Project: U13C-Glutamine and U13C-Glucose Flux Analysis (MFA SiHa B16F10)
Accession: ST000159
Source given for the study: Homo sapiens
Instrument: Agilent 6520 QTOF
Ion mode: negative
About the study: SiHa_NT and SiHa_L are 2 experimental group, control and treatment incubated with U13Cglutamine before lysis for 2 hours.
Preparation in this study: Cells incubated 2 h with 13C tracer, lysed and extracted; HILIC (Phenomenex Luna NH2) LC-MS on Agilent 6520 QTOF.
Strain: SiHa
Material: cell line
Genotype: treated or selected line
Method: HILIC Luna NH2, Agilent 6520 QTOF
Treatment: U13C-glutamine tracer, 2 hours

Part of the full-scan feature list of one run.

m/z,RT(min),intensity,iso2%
309.099,2.86,1.5e3,-
360.005,2.86,1.5e3,-
375.136,2.88,1.1e3,-
402.135,2.89,1.0e3,-
174.956,2.91,1.8e3,-
163.061,2.91,1.0e3,-
148.992,2.93,2.9e3,-
280.980,2.93,2.8e3,-
360.009,2.93,1.8e3,-
558.180,2.93,1.4e3,-
317.118,2.93,1.1e3,-
588.438,2.94,1.6e3,-
424.231,2.94,1.4e3,-
473.280,2.96,2.5e3,-
719.533,2.96,1.4e3,-
282.033,2.98,3.1e3,-
463.094,2.98,1.5e3,-
465.161,2.98,1.2e3,-
659.514,2.98,1.2e3,-
745.546,2.99,3.1e3,-
433.139,2.99,1.9e3,-
247.054,2.99,1.4e3,-
310.131,2.99,1.3e3,-
841.507,3.01,1.2e3,-
243.068,3.03,1.2e3,-
249.075,3.03,1.1e3,-
762.553,3.04,1.5e3,-
215.164,3.04,1.1e3,-
209.068,3.04,1.0e3,-
771.560,3.06,1.7e3,-
430.079,3.06,1.6e3,-
685.528,3.06,1.3e3,-
869.530,3.06,1.3e3,-
793.500,3.06,1.2e3,-
171.137,3.06,1.0e3,-
817.503,3.08,1.4e3,-
472.094,3.08,1.2e3,-
293.179,3.09,3.0e3,-
791.487,3.09,1.4e3,-
843.516,3.09,1.4e3,-
464.312,3.11,2.6e3,-
500.278,3.11,2.4e3,-
614.454,3.11,1.9e3,-
309.173,3.11,1.3e3,-
317.121,3.11,1.1e3,-
307.085,3.11,9.9e2,-
554.159,3.13,1.8e3,-
845.533,3.13,1.3e3,-
524.281,3.13,1.3e3,-
462.298,3.13,1.2e3,-
250.143,3.14,1.5e3,-
795.517,3.14,1.3e3,-
463.298,3.14,1.2e3,-
153.016,3.14,1.2e3,-
526.291,3.14,1.0e3,-
279.037,3.14,1.0e3,-
436.282,3.16,2.6e3,-
478.296,3.16,2.1e3,-
340.201,3.16,1.5e3,-
660.843,3.16,1.3e3,-
358.956,3.18,2.5e3,-
118.981,3.18,2.1e3,-
473.094,3.18,1.9e3,-
275.105,3.18,1.3e3,-
836.545,3.21,1.6e3,-
771.540,3.21,1.5e3,-
327.182,3.21,1.3e3,-
279.161,3.21,1.0e3,-
376.967,3.21,1.0e3,-
480.308,3.23,2.6e3,-
239.023,3.23,1.6e3,-
309.101,3.23,1.6e3,-
218.036,3.23,1.4e3,-
493.340,3.23,1.2e3,-
479.297,3.23,1.2e3,-
262.999,3.23,1.2e3,-
353.130,3.23,1.0e3,-
402.133,3.23,1.0e3,-
745.523,3.24,1.4e3,-
422.326,3.24,1.4e3,-
413.130,3.26,1.8e3,-
398.120,3.26,1.7e3,-
452.277,3.26,1.1e3,-
286.048,3.26,9.8e2,-
263.095,3.28,1.2e3,-
316.999,3.29,1.1e3,-
284.038,3.31,2.3e3,-
218.040,3.31,1.7e3,-
467.300,3.33,1.6e3,-
341.122,3.33,1.3e3,-
797.532,3.33,1.1e3,-
373.139,3.34,1.2e3,-
232.925,3.36,2.0e3,-
862.561,3.36,1.1e3,-
359.120,3.38,1.9e3,-
465.153,3.38,1.4e3,-
243.074,3.38,1.1e3,-
748.562,3.39,2.3e3,-
277.075,3.39,1.4e3,-
223.026,3.39,1.1e3,-
638.451,3.41,1.3e3,-
279.087,3.41,1.1e3,-
223.099,3.43,1.0e3,-
688.544,3.44,2.0e3,-
299.144,3.44,1.5e3,-
617.473,3.46,2.3e3,-
642.485,3.46,1.0e3,-
775.564,3.49,1.3e3,-
799.545,3.49,1.2e3,-
739.533,3.49,1.2e3,-
311.296,3.49,1.0e3,-
338.112,3.49,9.9e2,-
309.099,3.53,1.1e3,-
769.509,3.56,1.2e3,-
719.485,3.58,1.9e3,-
326.034,3.58,1.4e3,-
738.527,3.58,1.3e3,-
298.074,3.58,1.3e3,-
415.145,3.58,1.1e3,-
366.278,3.58,1.0e3,-
509.317,3.59,1.9e3,-
308.190,3.59,1.6e3,-
800.545,3.59,1.6e3,-
765.563,3.59,1.4e3,-
292.889,3.59,1.0e3,-
642.483,3.61,9.9e2,-
737.532,3.63,2.5e3,-
247.058,3.63,1.3e3,-
311.290,3.64,1.6e3,-
170.080,3.64,1.5e3,-
465.157,3.64,1.3e3,-
291.100,3.64,1.3e3,-
201.026,3.64,1.1e3,-
286.099,3.64,1.0e3,-
508.299,3.66,1.5e3,-
388.190,3.66,1.2e3,-
207.135,3.68,2.5e3,-
334.145,3.68,1.9e3,-
341.124,3.68,1.2e3,-
362.016,3.68,1.1e3,-
218.043,3.68,1.1e3,-
307.263,3.69,1.8e3,-
61.990,3.69,1.8e3,-
240.076,3.69,1.8e3,-
121.033,3.69,1.0e3,-
818.637,3.71,2.2e3,-
859.614,3.71,2.1e3,-
230.998,3.71,1.7e3,-
302.217,3.71,1.0e3,-
317.123,3.71,9.8e2,-
311.294,3.73,1.7e3,-
819.628,3.73,1.4e3,-
554.156,3.73,1.2e3,-
305.248,3.74,2.7e3,-
495.346,3.74,2.4e3,-
309.279,3.74,2.1e3,-
496.275,3.74,1.4e3,-
686.474,3.74,1.3e3,-
210.078,3.74,1.1e3,-
496.341,3.74,1.1e3,-
286.103,3.74,1.0e3,-
790.537,3.76,1.9e3,-
421.228,3.78,1.7e3,-
290.046,3.78,1.6e3,-
353.216,3.78,1.4e3,-
230.996,3.78,1.4e3,-
483.297,3.78,1.2e3,-
226.076,3.78,1.2e3,-
171.138,3.78,1.1e3,-
284.168,3.78,1.0e3,-
301.217,3.79,3.0e3,-
734.532,3.79,1.4e3,-
304.236,3.79,1.3e3,-
845.602,3.79,1.2e3,-
736.496,3.81,2.2e3,-
737.515,3.81,1.3e3,-
270.250,3.81,1.3e3,-
225.079,3.81,1.0e3,-
377.237,3.83,1.3e3,-
148.994,3.83,1.3e3,-
362.011,3.83,1.2e3,-
764.546,3.83,1.2e3,-
698.556,3.83,1.1e3,-
90.028,3.84,1.8e3,-
840.549,3.84,1.4e3,-
277.216,3.84,1.1e3,-
299.143,3.86,2.3e3,-
267.232,3.86,2.1e3,-
343.166,3.86,2.0e3,-
839.563,3.86,1.8e3,-
298.244,3.88,2.2e3,-
247.054,3.88,1.5e3,-
909.628,3.88,1.2e3,-
750.527,3.88,1.1e3,-
188.009,3.88,1.0e3,-
774.535,3.89,2.0e3,-
241.076,3.89,1.0e3,-
477.307,3.91,1.4e3,-
549.179,3.93,2.2e3,-
468.318,3.93,1.9e3,-
